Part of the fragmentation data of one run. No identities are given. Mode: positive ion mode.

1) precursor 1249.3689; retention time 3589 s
strong (>30%): 355.0974 356.1427 372.1041 429.1557 519.1417 941.6940 1185.4829 1186.3827
medium (5-30%): 281.0202 282.0632 325.0620 341.1954 342.0299 430.0835 434.0289 503.2526 578.3564 614.6777 641.4507 652.3263 742.3156 816.2115 942.6603 958.5762 964.3197 1042.8928 1085.1268 1106.9796

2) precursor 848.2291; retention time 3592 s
strong (>30%): 236.9992
medium (5-30%): 206.9731 311.0581 355.0482 371.0385 385.1154 429.0860 445.0847 459.1285 707.6422 788.6788
weak (<5%): 183.9807 204.9365 237.7870 266.9403 281.0383 340.9874 503.1152 533.2133 706.6924 789.6434 804.6981 816.2490

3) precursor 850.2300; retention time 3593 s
strong (>30%): 237.0776
medium (5-30%): 184.0721 238.0781 239.0743
weak (<5%): 163.0594 185.0760 223.0622 311.0963 312.0974 313.0931 355.0671 356.0691 357.0652

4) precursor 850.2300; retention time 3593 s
strong (>30%): 237.0281 238.0161 239.0001
medium (5-30%): 207.0085 311.0247 312.1160 313.1362 355.1154 357.1238 371.0999 372.0893 373.0529 429.0736 431.0614 445.1841 447.1313 708.6992 709.7410 790.6775
weak (<5%): 208.9937 266.9870 340.9828 356.1357 387.1594 430.1233 446.1804 459.2348 461.1917

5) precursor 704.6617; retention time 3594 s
strong (>30%): 184.0056 392.3052 687.6063
medium (5-30%): 313.2654 340.3248 341.2913 364.2803 365.2722 366.3382 405.3881 409.3436 563.6360 599.5917 686.6856
weak (<5%): 184.9171 261.1982 339.2696 367.1388 390.4070 391.3513 393.1445 407.3716 606.5536 628.6603 644.6323 646.6748 659.4714 669.7239

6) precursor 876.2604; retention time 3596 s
strong (>30%): 734.6755 735.6829
medium (5-30%): 183.9990 237.0717 690.7867 733.7611 756.7665 799.4277 815.7284 816.6385 817.6237 857.8223 858.7721
weak (<5%): 311.1376 355.0653 371.0250 575.6078 579.3532 592.2868 600.9355 691.7207 692.8131 788.7050 798.5894 812.4563 831.5154 840.6544 859.7959

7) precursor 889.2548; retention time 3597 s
strong (>30%): 801.4678 829.6642 830.6873 871.7362
medium (5-30%): 184.0912 478.4450 604.5206 605.5276 628.6353 633.4233 703.8842 704.7020 705.6809 706.6345 783.7258 789.7551 802.6506 804.4744 807.8544 809.0032 826.8889 828.5028 843.9354 870.8680
weak (<5%): 506.4283 551.7540 590.3282 845.5112

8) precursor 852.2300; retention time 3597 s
strong (>30%): 184.0720 237.0777 238.0782 239.0744
medium (5-30%): 240.0761
weak (<5%): 163.0608 185.0753 223.0627 225.0586 241.0706 311.0957 312.0957 313.0938 355.0692 356.0700 357.0646 358.0642 608.9185 668.5825

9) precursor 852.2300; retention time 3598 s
strong (>30%): 237.0509 238.0595 239.0397
medium (5-30%): 184.1338 207.1100 209.0688 240.0471 311.1938 312.1489 313.1629 343.1047 355.0808 356.1755 357.1273 358.1295 359.1495 371.1630 372.2393 373.1985 431.1339 432.2129 447.2167 461.1823 710.7130 711.8601 792.6718 793.6536 834.8132

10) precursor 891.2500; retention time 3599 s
strong (>30%): 184.0319
medium (5-30%): 185.1760 705.7480 706.7996 707.7769 785.4438 793.5625 803.6862 804.6663 808.4330 809.7959 814.7767 830.7885 831.7247 832.8995 833.7527 855.7640 872.9440 873.8802
weak (<5%): 598.7590 629.7800 655.8313 669.5635 673.5276 750.6722 771.5118 778.1190 829.4567

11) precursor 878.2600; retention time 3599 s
strong (>30%): 237.0777
medium (5-30%): 184.0719 311.0959
weak (<5%): 100.8533 163.0587 168.8143 238.0438 246.0733 391.1222 476.2298 636.8246 637.9094 686.1697 813.9489

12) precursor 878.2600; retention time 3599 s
strong (>30%): 829.2288
medium (5-30%): 237.0009 311.1057 736.7756 791.5094 818.6309 819.6200 860.7588
weak (<5%): 184.0368 207.0235 280.9317 355.0409 371.0994 478.4605 506.4201 533.2991 607.0135 637.3138 692.5889 695.9468 759.0680 779.2529 796.7250 801.3745 817.7218 827.9127 830.0542 859.8593

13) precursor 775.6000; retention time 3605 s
strong (>30%): 184.0720
medium (5-30%): 120.9653 124.9990 167.9785 185.0758
weak (<5%): 95.0852 97.0644 98.9841 104.1064 124.9368 146.9803 164.0069 185.9892 186.0763 226.0203 651.5818 731.4890 732.4917

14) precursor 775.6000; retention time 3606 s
strong (>30%): 184.0169 634.6521
medium (5-30%): 185.0263 633.6970 650.6873 651.6567 731.5676 732.5588 757.7268
weak (<5%): 185.9804 390.1946 391.3217 497.3869 635.6405 652.5670 677.6541 716.6351 756.7441

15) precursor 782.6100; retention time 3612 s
strong (>30%): 184.0721
medium (5-30%): 146.9809 337.2716 390.3064 391.3178 393.3334 419.3495 599.4949 641.5831
weak (<5%): 95.0851 97.1009 109.1007 121.1006 124.9991 294.3138 361.2726 362.2755 363.2792 364.2589 389.3026 392.2900 395.3491 577.5134 598.5500 722.5403 723.4742 723.5782

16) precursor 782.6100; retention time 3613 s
strong (>30%): 641.6497 723.6035
medium (5-30%): 184.0647 364.3075 390.3295 391.3638 392.3389 393.3347 419.3962 421.3528 446.3972 599.5985 722.6334 764.6896
weak (<5%): 337.2869 362.3151 388.2958 389.3831 394.3192 416.3413 420.3541 422.3619 642.5639 763.7252

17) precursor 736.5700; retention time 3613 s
strong (>30%): 184.0721
medium (5-30%): 185.0759 186.0765 612.5632
weak (<5%): 124.9989 146.9811 264.2667 294.3143 736.5760

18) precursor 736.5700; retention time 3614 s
strong (>30%): 183.9638
medium (5-30%): 184.9553 185.9827 612.6219
weak (<5%): 479.4083 480.4622 497.4205 590.6990 638.6431 718.6331

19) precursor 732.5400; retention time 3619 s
strong (>30%): 183.9997 591.6249
medium (5-30%): 364.2245 365.2879 392.3346 393.3136 394.3253 714.6674
weak (<5%): 339.3590 340.2980 341.2830 366.2626 367.3010 368.4098 369.3200 496.4309 592.2377 715.6194

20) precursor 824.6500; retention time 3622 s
strong (>30%): 184.0321 683.6608
medium (5-30%): 764.7086 765.6532
weak (<5%): 641.6764 684.3569 763.6747 780.6663 781.6913 806.8362

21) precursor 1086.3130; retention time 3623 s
strong (>30%): 354.9829 429.1474 503.0716 1037.1466 1051.2638
medium (5-30%): 266.9077 281.0010 325.0106 341.0126 355.8145 445.1691 459.2755 509.2751 577.2250 747.5819 799.2144 1021.3040 1035.8932 1067.8568 1069.0045
weak (<5%): 371.0645 723.5837 748.6302 803.2471 813.4962 814.8993 963.8833 1026.7726

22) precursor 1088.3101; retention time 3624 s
strong (>30%): 355.0536 1039.2096 1053.2380
medium (5-30%): 281.1265 341.0929 356.0012 357.1229 370.9914 429.1685 430.1705 431.1487 503.2362 504.1686 505.1738 577.1871 1038.1428 1070.0413
weak (<5%): 266.9278 282.1538 283.0793 343.0792 445.1107 446.2686 447.2257 578.2374 988.9139 1023.3069 1039.9988

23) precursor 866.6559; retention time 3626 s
strong (>30%): 184.0168
medium (5-30%): 681.6909 784.6522 807.6337
weak (<5%): 185.0838 208.0676 262.0604 578.5983 602.4690 604.6316 628.5382 659.6370 683.6567 725.7480 779.6797 785.6869 806.7035 808.7994 847.9186 848.7910

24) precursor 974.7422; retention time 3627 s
strong (>30%): 956.8488
medium (5-30%): 632.8061 650.7886 838.7029 889.7649 893.8990 911.9308 914.7711 916.7715 957.8041
weak (<5%): 577.6534 626.2851 632.1267 633.8973 654.5696 671.6589 721.7577 790.7068 791.8698 794.9650 810.7729 835.9111 856.0887 877.9623 888.1127 898.9879 900.8519 918.7734

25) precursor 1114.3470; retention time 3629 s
strong (>30%): 355.0964 429.1628 430.0605 503.0182 1038.1980
medium (5-30%): 267.0493 281.0284 282.0211 341.0874 342.0805 356.1635 371.1733 415.0999 504.1028 576.7362 577.9404 800.2271 1022.4218 1052.3563 1069.8433
weak (<5%): 264.9878 324.9756 372.1578 445.3669 781.6429 799.0878 995.9435 1039.1572

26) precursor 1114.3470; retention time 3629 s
strong (>30%): 355.0606 429.1153 503.2079 1068.7543
medium (5-30%): 267.0869 281.1570 340.9592 355.7573 371.0841 445.2137 577.2285 1036.7845 1037.4799 1051.5023 1069.8551
weak (<5%): 249.0347 250.9469 265.0568 298.8574 325.0386 369.1359 415.1248 725.2935 799.2736 1050.4734 1078.2285 1081.8009 1095.9677

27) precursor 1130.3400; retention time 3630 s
strong (>30%): 418.2858 502.9557 504.5082 619.5220 657.4193 772.1967 899.3176 926.9509 955.1196 1073.9684 1095.6425 1113.0833
medium (5-30%): 879.6451

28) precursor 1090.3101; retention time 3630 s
strong (>30%): 355.0782 357.1442 1041.3380 1055.2266
medium (5-30%): 267.0183 282.1010 283.1841 341.0020 343.0401 356.1050 358.1174 359.1420 373.2054 428.9796 430.1347 431.1383 432.1271 503.0694 504.1887 505.1986 506.1755 507.1818 586.7264 991.0951 1024.7759 1039.7810 1040.6570 1052.9218

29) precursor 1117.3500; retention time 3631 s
strong (>30%): 355.1003 356.1385 357.1351 429.0844 430.1723 503.3308 504.1051 505.1617 1040.3977
medium (5-30%): 264.2564 282.1209 283.1580 284.1912 293.1696 341.0249 342.1371 358.1378 372.1288 431.2245 432.1937 506.2216 757.9279 829.0897 959.9017 1039.7780 1053.7035 1054.4426 1099.2310

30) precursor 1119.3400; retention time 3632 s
strong (>30%): 264.2511 355.1168 357.2002 358.1063 614.7219 615.7756 632.6229 633.6664 956.9248 957.8816 1042.3176 1056.3524
medium (5-30%): 281.0450 343.0364 356.2682 359.1261 373.0677 429.2413 431.1547 432.0941 504.2824 505.0818 506.5435 579.1575 794.7593 795.6978 1045.9834 1102.2812

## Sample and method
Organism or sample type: Mus musculus
Instrument: LTQ Orbitrap Velos
Preparation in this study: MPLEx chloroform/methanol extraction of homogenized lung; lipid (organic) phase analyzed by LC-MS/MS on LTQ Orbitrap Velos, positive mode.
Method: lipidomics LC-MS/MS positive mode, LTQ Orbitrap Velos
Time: 7 days
Material: lung
Dataset: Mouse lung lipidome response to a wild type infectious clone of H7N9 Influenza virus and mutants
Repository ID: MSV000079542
